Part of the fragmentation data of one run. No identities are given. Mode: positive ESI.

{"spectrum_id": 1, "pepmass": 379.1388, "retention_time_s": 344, "msms": [[255.1390, 0.18], [287.1285, 0.17], [301.1443, 0.18], [315.1235, 0.16], [315.1596, 0.27], [333.1336, 0.17], [343.1550, 0.28], [361.1279, 0.18], [361.1664, 0.30], [379.1370, 1.00]]}

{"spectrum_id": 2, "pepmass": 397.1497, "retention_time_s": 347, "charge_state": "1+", "msms": [[173.0960, 0.31], [245.1172, 0.32], [273.1105, 0.34], [287.1261, 0.29], [291.1211, 0.28], [301.1414, 0.32], [315.1572, 0.34], [333.1316, 0.35], [333.1681, 0.36], [397.1440, 1.00]]}

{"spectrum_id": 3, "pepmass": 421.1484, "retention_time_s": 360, "msms": [[283.1336, 0.10], [297.1495, 0.09], [325.1440, 0.09], [339.1602, 0.11], [343.1547, 0.10], [357.1709, 0.16], [385.1652, 0.11], [403.1368, 0.10], [403.1809, 0.18], [421.1470, 1.00]]}

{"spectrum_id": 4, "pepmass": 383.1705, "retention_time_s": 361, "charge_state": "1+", "msms": [[241.1229, 0.68], [259.1335, 0.85], [273.1488, 0.66], [287.1282, 1.00], [301.1435, 0.67], [305.1388, 0.73], [319.1547, 0.96], [333.1341, 0.64], [347.1491, 0.79], [365.1599, 0.93]]}

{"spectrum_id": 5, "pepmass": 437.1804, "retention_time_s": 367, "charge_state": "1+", "msms": [[107.0856, 0.56], [253.1230, 0.59], [267.1384, 0.57], [313.1440, 0.95], [341.1385, 0.77], [355.1544, 0.68], [359.1501, 0.78], [373.1648, 0.68], [401.1551, 0.66], [419.1702, 1.00]]}

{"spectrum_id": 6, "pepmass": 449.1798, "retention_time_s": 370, "msms": [[119.0858, 0.08], [279.1383, 0.08], [325.1439, 0.10], [343.1548, 0.08], [371.1511, 0.08], [385.1654, 0.08], [403.1737, 0.09], [413.1981, 0.08], [431.1670, 0.11], [449.1856, 1.00]]}

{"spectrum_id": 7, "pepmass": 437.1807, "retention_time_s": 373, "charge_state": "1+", "msms": [[109.0648, 0.49], [253.1230, 0.57], [271.1334, 0.50], [313.1438, 0.62], [327.1596, 0.57], [341.1385, 0.72], [355.1546, 0.55], [359.1495, 0.72], [373.1636, 0.72], [419.1692, 1.00]]}

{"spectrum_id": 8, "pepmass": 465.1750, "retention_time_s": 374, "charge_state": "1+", "msms": [[173.0963, 0.10], [241.1225, 0.08], [295.1325, 0.08], [327.1222, 0.08], [341.1381, 0.09], [369.1708, 0.10], [429.1950, 0.10], [433.1411, 0.10], [447.1531, 0.11], [465.1725, 1.00]]}

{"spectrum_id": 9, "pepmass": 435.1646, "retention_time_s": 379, "msms": [[241.1229, 0.07], [269.1166, 0.08], [283.1318, 0.07], [311.1633, 0.08], [371.1480, 0.07], [371.1882, 0.08], [399.1844, 0.08], [417.1451, 0.11], [417.2012, 0.09], [435.1607, 1.00]]}

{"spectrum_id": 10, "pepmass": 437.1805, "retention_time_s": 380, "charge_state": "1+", "msms": [[119.0855, 0.48], [253.1231, 0.52], [299.1283, 0.47], [313.1443, 0.60], [327.1601, 0.52], [359.1490, 0.56], [373.1647, 0.61], [391.1775, 0.48], [401.1519, 0.46], [419.1669, 1.00]]}

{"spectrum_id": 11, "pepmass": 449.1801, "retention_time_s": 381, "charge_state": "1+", "msms": [[173.0963, 0.08], [279.1389, 0.08], [297.1488, 0.08], [353.1382, 0.08], [371.1468, 0.08], [385.1639, 0.08], [403.1727, 0.08], [417.1548, 0.09], [431.1668, 0.14], [449.1849, 1.00]]}

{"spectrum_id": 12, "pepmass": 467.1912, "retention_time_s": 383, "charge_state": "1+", "msms": [[95.0858, 0.73], [107.0856, 0.87], [109.0649, 0.97], [119.0854, 0.77], [123.0809, 0.77], [135.0810, 0.81], [241.1219, 0.88], [325.1437, 1.00], [371.1495, 0.81], [449.1793, 0.76]]}

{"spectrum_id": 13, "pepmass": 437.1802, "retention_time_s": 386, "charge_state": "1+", "msms": [[253.1228, 0.14], [299.1283, 0.16], [313.1441, 0.17], [341.1385, 0.15], [359.1495, 0.21], [373.1642, 0.17], [377.1567, 0.13], [401.1531, 0.14], [419.1657, 0.25], [437.1852, 1.00]]}

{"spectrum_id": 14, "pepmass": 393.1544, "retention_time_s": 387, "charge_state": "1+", "msms": [[241.1232, 0.12], [283.1333, 0.12], [297.1491, 0.12], [315.1599, 0.15], [329.1392, 0.12], [329.1751, 0.14], [357.1706, 0.15], [375.1430, 0.19], [375.1820, 0.18], [393.1526, 1.00]]}

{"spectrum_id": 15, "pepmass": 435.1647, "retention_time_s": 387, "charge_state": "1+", "msms": [[297.1468, 0.07], [339.1581, 0.07], [353.1725, 0.07], [357.1335, 0.08], [357.1718, 0.08], [371.1891, 0.08], [399.1841, 0.07], [417.1403, 0.08], [417.1960, 0.11], [435.1598, 1.00]]}

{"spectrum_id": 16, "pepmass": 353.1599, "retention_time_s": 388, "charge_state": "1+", "msms": [[215.1073, 0.50], [229.1228, 0.70], [247.1330, 0.50], [257.1178, 0.48], [275.1283, 0.77], [289.1439, 0.63], [307.1549, 0.52], [317.1388, 0.54], [335.1495, 0.68], [353.1578, 1.00]]}

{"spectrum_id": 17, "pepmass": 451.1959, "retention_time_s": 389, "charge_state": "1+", "msms": [[95.0493, 0.23], [107.0856, 0.22], [157.1017, 0.22], [267.1383, 0.24], [309.1484, 0.23], [355.1548, 0.23], [373.1692, 0.23], [387.1819, 0.23], [433.1888, 0.34], [451.2008, 1.00]]}

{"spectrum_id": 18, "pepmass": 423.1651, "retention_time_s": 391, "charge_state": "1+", "msms": [[267.1367, 0.13], [299.1270, 0.14], [299.1634, 0.14], [327.1594, 0.14], [345.1342, 0.15], [359.1482, 0.13], [391.1341, 0.14], [405.1443, 0.15], [405.1990, 0.17], [423.1610, 1.00]]}

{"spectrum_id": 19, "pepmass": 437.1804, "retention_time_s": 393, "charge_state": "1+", "msms": [[145.1013, 0.13], [267.1381, 0.14], [295.1330, 0.13], [313.1442, 0.16], [327.1598, 0.13], [341.1390, 0.16], [401.2032, 0.13], [405.1533, 0.16], [419.1640, 0.23], [437.1857, 1.00]]}

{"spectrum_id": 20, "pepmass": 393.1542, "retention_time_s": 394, "msms": [[241.1229, 0.14], [297.1489, 0.14], [301.1440, 0.14], [311.1651, 0.13], [315.1230, 0.14], [315.1595, 0.16], [329.1750, 0.19], [375.1421, 0.15], [375.1818, 0.22], [393.1525, 1.00]]}

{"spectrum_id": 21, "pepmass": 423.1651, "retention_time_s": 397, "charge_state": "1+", "msms": [[241.1231, 0.13], [271.1319, 0.12], [299.1633, 0.12], [313.1423, 0.14], [327.1587, 0.12], [341.1743, 0.14], [359.1841, 0.14], [405.1430, 0.13], [405.1998, 0.17], [423.1610, 1.00]]}

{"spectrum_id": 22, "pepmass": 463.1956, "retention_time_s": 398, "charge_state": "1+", "msms": [[107.0858, 0.13], [109.0648, 0.15], [135.0808, 0.12], [187.1126, 0.12], [339.1591, 0.13], [367.1540, 0.13], [399.1773, 0.14], [431.1775, 0.14], [445.1884, 0.19], [463.2000, 1.00]]}

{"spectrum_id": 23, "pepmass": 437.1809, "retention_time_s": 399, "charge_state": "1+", "msms": [[267.1386, 0.12], [313.1443, 0.15], [327.1598, 0.13], [341.1434, 0.15], [341.1690, 0.14], [359.1498, 0.15], [405.1575, 0.16], [419.1618, 0.18], [419.2112, 0.13], [437.1854, 1.00]]}

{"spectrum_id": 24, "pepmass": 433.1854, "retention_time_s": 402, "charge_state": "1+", "msms": [[95.0857, 0.50], [119.0856, 0.53], [171.1173, 0.47], [281.1539, 0.44], [309.1485, 0.61], [355.1549, 0.63], [369.1684, 0.55], [387.1802, 0.58], [401.1655, 0.52], [415.1732, 1.00]]}

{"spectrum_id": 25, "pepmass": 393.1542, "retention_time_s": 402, "msms": [[269.1180, 0.16], [269.1539, 0.17], [287.1645, 0.13], [297.1492, 0.13], [315.1598, 0.17], [329.1757, 0.19], [357.1702, 0.17], [375.1427, 0.15], [375.1816, 0.24], [393.1525, 1.00]]}

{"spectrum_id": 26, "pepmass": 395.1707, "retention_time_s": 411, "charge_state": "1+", "msms": [[229.1226, 0.25], [243.1389, 0.25], [257.1183, 0.36], [271.1335, 0.29], [285.1492, 0.27], [299.1283, 0.30], [317.1392, 0.37], [331.1542, 0.35], [377.1594, 0.43], [395.1735, 1.00]]}

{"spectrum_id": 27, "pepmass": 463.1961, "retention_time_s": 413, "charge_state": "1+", "msms": [[105.0701, 0.72], [107.0857, 0.73], [123.0807, 0.80], [145.1015, 0.81], [157.1020, 0.79], [159.1174, 0.77], [325.1435, 0.74], [367.1540, 0.72], [399.1776, 0.97], [445.1786, 1.00]]}

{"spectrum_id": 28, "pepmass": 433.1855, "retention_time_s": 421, "msms": [[121.1014, 0.07], [135.0801, 0.06], [171.1171, 0.08], [173.0960, 0.07], [309.1491, 0.07], [387.1775, 0.07], [397.1588, 0.07], [415.1716, 0.14], [415.2152, 0.07], [433.1906, 1.00]]}

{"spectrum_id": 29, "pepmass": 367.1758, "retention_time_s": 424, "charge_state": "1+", "msms": [[187.1116, 0.67], [229.1228, 0.80], [243.1381, 0.79], [271.1335, 0.88], [289.1439, 0.99], [303.1596, 0.94], [307.1553, 0.68], [331.1541, 0.66], [349.1650, 1.00], [367.1797, 1.00]]}

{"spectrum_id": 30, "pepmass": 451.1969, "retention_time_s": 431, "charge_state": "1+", "msms": [[107.0857, 0.87], [109.0649, 0.92], [119.0857, 0.98], [121.1016, 0.87], [267.1391, 0.95], [285.1496, 0.86], [313.1440, 0.87], [327.1594, 1.00], [355.1566, 0.97], [387.1824, 0.84]]}

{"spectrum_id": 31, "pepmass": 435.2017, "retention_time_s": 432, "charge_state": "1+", "msms": [[121.1013, 0.18], [157.1012, 0.18], [161.0968, 0.16], [339.1601, 0.20], [353.1740, 0.17], [357.1706, 0.21], [371.1862, 0.20], [399.1779, 0.21], [417.1931, 0.31], [435.2065, 1.00]]}

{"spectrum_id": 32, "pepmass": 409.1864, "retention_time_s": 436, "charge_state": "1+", "msms": [[229.1226, 0.59], [271.1336, 0.80], [285.1491, 0.87], [303.1595, 0.68], [313.1448, 0.70], [331.1546, 0.82], [345.1704, 0.61], [373.1649, 0.67], [377.1616, 0.69], [391.1735, 1.00]]}

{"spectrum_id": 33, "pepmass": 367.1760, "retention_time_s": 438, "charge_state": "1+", "msms": [[119.0859, 0.63], [229.1229, 0.77], [243.1387, 0.89], [271.1336, 0.85], [289.1440, 1.00], [303.1596, 0.93], [317.1395, 0.66], [321.1705, 0.63], [331.1545, 0.69], [349.1654, 0.95]]}

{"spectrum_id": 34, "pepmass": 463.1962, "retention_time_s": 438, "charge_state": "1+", "msms": [[95.0494, 0.09], [107.0859, 0.12], [109.0653, 0.12], [119.0861, 0.13], [133.1016, 0.09], [159.0812, 0.10], [161.0960, 0.11], [399.2178, 0.10], [445.2233, 0.12], [463.2012, 1.00]]}

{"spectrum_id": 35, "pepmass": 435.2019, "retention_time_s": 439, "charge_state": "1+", "msms": [[107.0858, 0.16], [133.1013, 0.18], [297.1496, 0.20], [311.1649, 0.20], [329.1758, 0.16], [339.1598, 0.18], [357.1705, 0.25], [371.1838, 0.23], [417.1931, 0.26], [435.2048, 1.00]]}

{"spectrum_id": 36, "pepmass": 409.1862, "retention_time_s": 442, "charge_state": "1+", "msms": [[243.1381, 0.58], [267.1383, 0.62], [271.1341, 0.62], [285.1492, 0.76], [313.1444, 0.82], [317.1385, 0.60], [331.1539, 0.74], [345.1710, 0.58], [373.1645, 0.66], [391.1731, 1.00]]}

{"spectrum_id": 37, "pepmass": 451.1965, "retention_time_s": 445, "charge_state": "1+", "msms": [[105.0701, 0.13], [107.0856, 0.17], [109.0650, 0.14], [123.0809, 0.14], [133.1015, 0.13], [355.1549, 0.12], [373.1640, 0.12], [387.1803, 0.12], [433.1798, 0.14], [451.2027, 1.00]]}

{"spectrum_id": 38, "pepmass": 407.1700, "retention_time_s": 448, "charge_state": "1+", "msms": [[241.1228, 0.11], [283.1339, 0.14], [329.1383, 0.12], [329.1755, 0.12], [343.1917, 0.12], [371.1868, 0.12], [375.1419, 0.13], [389.1522, 0.12], [389.2014, 0.15], [407.1680, 1.00]]}

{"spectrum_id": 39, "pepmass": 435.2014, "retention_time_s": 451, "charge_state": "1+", "msms": [[107.0857, 0.19], [121.1015, 0.18], [173.0962, 0.17], [311.1641, 0.17], [339.1597, 0.19], [357.1706, 0.24], [371.1884, 0.21], [399.1786, 0.18], [417.1901, 0.31], [435.2047, 1.00]]}

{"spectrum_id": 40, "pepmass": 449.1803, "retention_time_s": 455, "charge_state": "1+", "msms": [[81.0703, 0.08], [95.0858, 0.08], [123.0808, 0.08], [135.0809, 0.10], [145.1010, 0.11], [171.1173, 0.08], [353.1749, 0.10], [385.2018, 0.08], [431.2126, 0.09], [449.1737, 1.00]]}

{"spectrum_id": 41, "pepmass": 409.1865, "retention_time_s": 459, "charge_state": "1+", "msms": [[109.0646, 0.28], [229.1232, 0.35], [243.1388, 0.31], [285.1488, 0.32], [303.1585, 0.28], [313.1441, 0.38], [331.1545, 0.35], [377.1601, 0.29], [391.1762, 0.34], [409.1908, 1.00]]}

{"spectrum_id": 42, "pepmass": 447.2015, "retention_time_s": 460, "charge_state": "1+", "msms": [[107.0859, 0.75], [109.0653, 0.72], [119.0860, 0.98], [145.1016, 0.85], [203.1069, 0.71], [267.1387, 0.72], [323.1654, 0.85], [369.1700, 0.83], [415.1741, 0.81], [429.1862, 1.00]]}

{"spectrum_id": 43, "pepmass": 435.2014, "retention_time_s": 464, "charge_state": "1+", "msms": [[93.0704, 0.68], [119.0861, 0.76], [311.1646, 0.74], [339.1593, 0.77], [357.1706, 0.83], [371.1855, 0.74], [385.1626, 0.76], [399.1793, 0.78], [403.1790, 0.87], [417.1882, 1.00]]}

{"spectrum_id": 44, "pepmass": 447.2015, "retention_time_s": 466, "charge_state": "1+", "msms": [[93.0702, 0.59], [105.0703, 0.58], [119.0860, 0.59], [157.1016, 0.55], [161.0966, 0.56], [173.0964, 0.67], [199.1121, 0.54], [351.1601, 0.55], [415.1729, 0.53], [429.1826, 1.00]]}

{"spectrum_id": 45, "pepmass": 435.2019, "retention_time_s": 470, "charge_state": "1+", "msms": [[107.0858, 0.53], [121.1015, 0.46], [145.1016, 0.50], [159.1173, 0.47], [269.1540, 0.55], [311.1646, 0.55], [357.1704, 0.60], [371.1860, 0.55], [403.1776, 0.64], [417.1894, 1.00]]}

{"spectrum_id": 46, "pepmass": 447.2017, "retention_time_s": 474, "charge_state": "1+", "msms": [[95.0857, 0.10], [119.0859, 0.11], [121.1015, 0.09], [171.1171, 0.10], [183.1180, 0.09], [215.1076, 0.09], [369.1700, 0.08], [429.1876, 0.10], [429.2301, 0.11], [447.2076, 1.00]]}

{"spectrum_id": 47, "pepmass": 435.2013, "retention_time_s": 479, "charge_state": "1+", "msms": [[107.0858, 0.70], [119.0860, 0.67], [121.1014, 0.67], [123.0806, 0.65], [133.1014, 0.67], [311.1649, 0.65], [339.1595, 0.71], [357.1700, 0.87], [403.1760, 0.90], [417.1884, 1.00]]}

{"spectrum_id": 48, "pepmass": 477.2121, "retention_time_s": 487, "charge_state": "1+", "msms": [[95.0856, 0.11], [107.0856, 0.14], [121.1016, 0.12], [133.1014, 0.13], [157.1019, 0.12], [159.1172, 0.13], [171.1169, 0.13], [187.1120, 0.11], [459.2369, 0.15], [477.2172, 1.00]]}

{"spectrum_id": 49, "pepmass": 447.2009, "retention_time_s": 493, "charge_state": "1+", "msms": [[81.0702, 0.08], [95.0857, 0.10], [107.0857, 0.11], [119.0856, 0.12], [121.1014, 0.08], [123.0810, 0.07], [161.0966, 0.09], [383.2221, 0.08], [429.1899, 0.08], [447.2052, 1.00]]}

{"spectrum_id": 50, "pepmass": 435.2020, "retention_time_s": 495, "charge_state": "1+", "msms": [[107.0859, 0.15], [109.0651, 0.13], [119.0858, 0.18], [121.1016, 0.15], [123.0808, 0.12], [145.1016, 0.12], [311.1639, 0.13], [339.1598, 0.11], [417.1861, 0.17], [435.2053, 1.00]]}

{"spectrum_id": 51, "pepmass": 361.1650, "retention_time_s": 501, "msms": [[171.1170, 0.14], [241.1222, 0.13], [255.1375, 0.16], [283.1698, 0.15], [297.1856, 0.15], [301.1439, 0.16], [315.1597, 0.16], [343.1602, 0.20], [343.1854, 0.19], [361.1626, 1.00]]}

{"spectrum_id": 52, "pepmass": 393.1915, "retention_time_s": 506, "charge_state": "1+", "msms": [[81.0702, 0.35], [145.1016, 0.28], [171.1173, 0.28], [255.1377, 0.32], [287.1644, 0.28], [315.1584, 0.43], [343.1546, 0.30], [361.1654, 0.35], [375.1807, 0.39], [393.1940, 1.00]]}

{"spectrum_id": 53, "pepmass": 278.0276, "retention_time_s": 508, "msms": [[213.9851, 0.09], [215.1442, 0.05], [218.1176, 0.13], [231.9957, 1.00], [246.1136, 0.12], [250.0063, 0.96], [255.0119, 0.12], [260.1347, 0.06], [260.1706, 0.05], [273.0220, 0.07]]}

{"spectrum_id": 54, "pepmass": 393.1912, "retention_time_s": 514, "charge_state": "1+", "msms": [[107.0856, 0.26], [269.1543, 0.38], [297.1490, 0.28], [301.1442, 0.29], [315.1595, 0.33], [343.1555, 0.26], [347.1868, 0.27], [361.1659, 0.29], [375.1805, 0.46], [393.1954, 1.00]]}

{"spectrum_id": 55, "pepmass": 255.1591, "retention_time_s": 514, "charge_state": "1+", "msms": [[95.0857, 0.09], [109.1013, 0.19], [137.0965, 0.08], [139.0755, 0.13], [149.1326, 0.11], [151.1482, 0.09], [158.0278, 0.07], [167.1433, 0.07], [195.1383, 1.00], [255.1577, 0.81]]}

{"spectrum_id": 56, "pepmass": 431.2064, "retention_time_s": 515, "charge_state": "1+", "msms": [[105.0705, 0.54], [107.0859, 0.68], [119.0859, 0.89], [123.0808, 0.59], [133.1019, 0.85], [171.1168, 0.58], [173.0966, 0.62], [399.1815, 0.55], [413.1941, 1.00], [413.2367, 0.68]]}

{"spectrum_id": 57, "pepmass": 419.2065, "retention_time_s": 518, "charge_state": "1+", "msms": [[95.0857, 0.86], [107.0858, 0.80], [109.0651, 0.86], [119.0860, 0.98], [121.1016, 0.71], [171.1170, 0.92], [295.1693, 0.82], [387.1773, 0.83], [401.1963, 0.88], [401.2349, 1.00]]}

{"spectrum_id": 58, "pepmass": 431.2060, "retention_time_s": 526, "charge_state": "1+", "msms": [[81.0703, 0.11], [93.0702, 0.12], [95.0858, 0.12], [119.0859, 0.14], [121.1016, 0.10], [135.0811, 0.10], [173.0965, 0.10], [399.1822, 0.11], [413.2318, 0.11], [431.2104, 1.00]]}

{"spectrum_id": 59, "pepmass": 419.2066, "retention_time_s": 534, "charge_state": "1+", "msms": [[81.0702, 0.72], [93.0701, 0.69], [109.0652, 0.77], [121.1015, 0.84], [133.1015, 0.70], [159.1175, 0.74], [281.1542, 0.69], [327.1590, 0.70], [341.1752, 0.95], [401.1919, 1.00]]}

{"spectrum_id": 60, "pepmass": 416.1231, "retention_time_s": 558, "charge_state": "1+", "msms": [[91.0576, 0.17], [250.0742, 0.06], [284.0259, 0.10], [308.0626, 0.07], [324.0940, 1.00], [342.9981, 0.06], [359.0302, 0.16], [375.1782, 0.05], [398.1133, 0.26], [416.1277, 0.10]]}

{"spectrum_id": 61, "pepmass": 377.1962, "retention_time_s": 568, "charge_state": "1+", "msms": [[133.1014, 0.26], [157.1015, 0.24], [171.1170, 0.25], [271.1694, 0.26], [285.1485, 0.26], [299.1649, 0.35], [327.1592, 0.25], [345.1697, 0.37], [359.1849, 0.33], [377.1938, 1.00]]}

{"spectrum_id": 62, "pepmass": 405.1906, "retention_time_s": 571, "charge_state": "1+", "msms": [[107.0852, 0.06], [121.1012, 0.08], [133.1009, 0.06], [135.0802, 0.06], [145.1010, 0.06], [159.1173, 0.08], [327.1949, 0.07], [373.1613, 0.16], [387.2223, 0.10], [405.1871, 1.00]]}

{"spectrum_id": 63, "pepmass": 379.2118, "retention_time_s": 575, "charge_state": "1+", "msms": [[105.0702, 0.32], [107.0859, 0.35], [133.1013, 0.30], [159.1170, 0.33], [301.1805, 0.29], [329.1762, 0.27], [343.1904, 0.31], [347.1864, 0.27], [361.2023, 0.42], [379.2144, 1.00]]}

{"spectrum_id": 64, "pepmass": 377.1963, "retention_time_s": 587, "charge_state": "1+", "msms": [[107.0856, 0.47], [109.1015, 0.36], [159.1178, 0.41], [171.1170, 0.47], [173.0966, 0.38], [271.1717, 0.35], [281.1541, 0.38], [299.1645, 0.39], [359.2224, 0.39], [377.1928, 1.00]]}

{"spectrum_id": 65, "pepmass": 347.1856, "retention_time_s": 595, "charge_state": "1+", "msms": [[95.0857, 0.20], [119.0859, 0.18], [133.1015, 0.17], [157.1015, 0.22], [171.1174, 0.17], [269.1543, 0.22], [287.1651, 0.20], [315.1596, 0.18], [329.1745, 0.19], [347.1836, 1.00]]}

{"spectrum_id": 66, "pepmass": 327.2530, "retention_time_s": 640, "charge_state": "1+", "msms": [[81.0701, 0.04], [93.0700, 0.03], [95.0856, 0.04], [109.1014, 0.04], [165.1275, 0.05], [277.2166, 0.30], [295.2271, 0.44], [309.2429, 0.04], [310.3111, 0.06], [327.2512, 1.00]]}

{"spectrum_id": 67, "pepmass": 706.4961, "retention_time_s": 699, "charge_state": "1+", "msms": [[183.0012, 0.02], [183.8608, 0.03], [269.2116, 0.03], [327.0766, 0.10], [383.1406, 0.23], [439.2032, 0.49], [495.2667, 1.00], [551.3290, 0.48], [607.3926, 0.48], [663.4523, 0.31]]}

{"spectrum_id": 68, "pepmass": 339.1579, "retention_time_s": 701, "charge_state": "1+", "msms": [[85.9817, 0.06], [107.0858, 0.08], [135.0164, 0.05], [137.0583, 0.06], [142.9387, 1.00], [209.0782, 0.12], [231.1236, 0.06], [288.1112, 0.07], [298.3119, 0.16], [339.1582, 0.95]]}

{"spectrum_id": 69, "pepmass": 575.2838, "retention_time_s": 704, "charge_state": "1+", "msms": [[118.9648, 0.01], [250.2252, 0.02], [302.1072, 0.01], [339.1577, 0.02], [371.1629, 0.16], [422.4247, 0.02], [439.1502, 0.04], [455.3350, 0.10], [495.3272, 0.02], [575.2842, 1.00]]}

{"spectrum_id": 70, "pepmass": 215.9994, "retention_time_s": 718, "msms": [[87.9771, 1.00], [107.0606, 0.02], [134.0713, 0.04], [173.9888, 0.60], [174.0891, 0.01], [175.0344, 0.01], [175.0975, 0.10], [176.1065, 0.01], [189.1124, 0.01], [215.9988, 0.01]]}

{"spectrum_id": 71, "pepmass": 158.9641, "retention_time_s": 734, "msms": [[77.0138, 0.06], [90.9768, 1.00], [91.0292, 0.02], [100.0760, 0.03], [103.0949, 0.02], [109.0397, 0.03], [118.0401, 0.08], [132.0556, 0.03], [135.9826, 0.01], [136.0506, 0.13]]}

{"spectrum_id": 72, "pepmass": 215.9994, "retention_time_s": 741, "msms": [[87.9772, 1.00], [93.0451, 0.01], [97.0760, 0.01], [134.0717, 0.05], [173.0831, 0.01], [173.9889, 0.65], [174.1030, 0.02], [175.0608, 0.02], [175.0979, 0.06], [176.1059, 0.02]]}

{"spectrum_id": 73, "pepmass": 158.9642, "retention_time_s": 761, "msms": [[77.0137, 0.06], [90.9768, 1.00], [91.0294, 0.02], [100.0758, 0.02], [103.0946, 0.02], [109.0398, 0.05], [118.0401, 0.10], [132.0556, 0.05], [133.0507, 0.01], [136.0509, 0.15]]}

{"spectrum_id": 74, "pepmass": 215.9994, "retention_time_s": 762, "msms": [[87.9771, 1.00], [97.0763, 0.01], [134.0717, 0.04], [148.0867, 0.02], [173.9888, 0.62], [175.0977, 0.07], [176.1056, 0.02], [189.1131, 0.01], [216.0019, 0.01]]}

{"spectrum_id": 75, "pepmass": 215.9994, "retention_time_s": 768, "msms": [[87.9772, 1.00], [107.0607, 0.01], [134.0715, 0.05], [173.0826, 0.01], [173.9889, 0.58], [174.0890, 0.02], [175.0976, 0.08], [176.1062, 0.02], [189.1124, 0.01], [199.0984, 0.01]]}

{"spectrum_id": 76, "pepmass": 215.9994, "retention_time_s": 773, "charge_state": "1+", "msms": [[87.9772, 1.00], [93.0450, 0.01], [107.0605, 0.01], [134.0716, 0.05], [148.0874, 0.01], [173.9889, 0.65], [174.0896, 0.01], [175.0984, 0.06], [176.1061, 0.01], [189.1118, 0.02]]}

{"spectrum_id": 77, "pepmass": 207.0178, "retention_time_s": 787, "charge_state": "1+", "msms": [[115.9642, 1.00], [116.9721, 0.08], [133.9748, 0.45], [138.9801, 0.02], [148.0870, 0.02], [156.9908, 0.10], [165.1137, 0.02], [165.9911, 0.08], [184.0017, 0.15], [207.0177, 0.02]]}

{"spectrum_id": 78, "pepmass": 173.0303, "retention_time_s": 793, "msms": [[90.9034, 0.07], [97.0078, 0.02], [99.0034, 0.12], [122.0194, 0.59], [131.9299, 0.04], [132.0037, 0.15], [145.0356, 0.03], [149.9406, 0.18], [150.0144, 1.00], [173.0305, 0.05]]}

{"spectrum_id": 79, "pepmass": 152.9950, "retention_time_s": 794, "msms": [[88.0044, 0.19], [89.0021, 1.00], [98.0074, 0.59], [100.0144, 0.40], [101.0115, 0.19], [111.9685, 0.71], [112.0181, 0.40], [117.9597, 0.31], [129.9791, 0.35], [135.9702, 0.18]]}

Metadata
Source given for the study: environmental samples
MS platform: Q Exactive
Preparation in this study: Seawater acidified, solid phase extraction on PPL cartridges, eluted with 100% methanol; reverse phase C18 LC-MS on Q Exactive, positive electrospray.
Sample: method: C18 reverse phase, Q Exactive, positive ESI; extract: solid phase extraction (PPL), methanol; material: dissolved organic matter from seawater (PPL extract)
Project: Lab ETNP 2017 and 2018
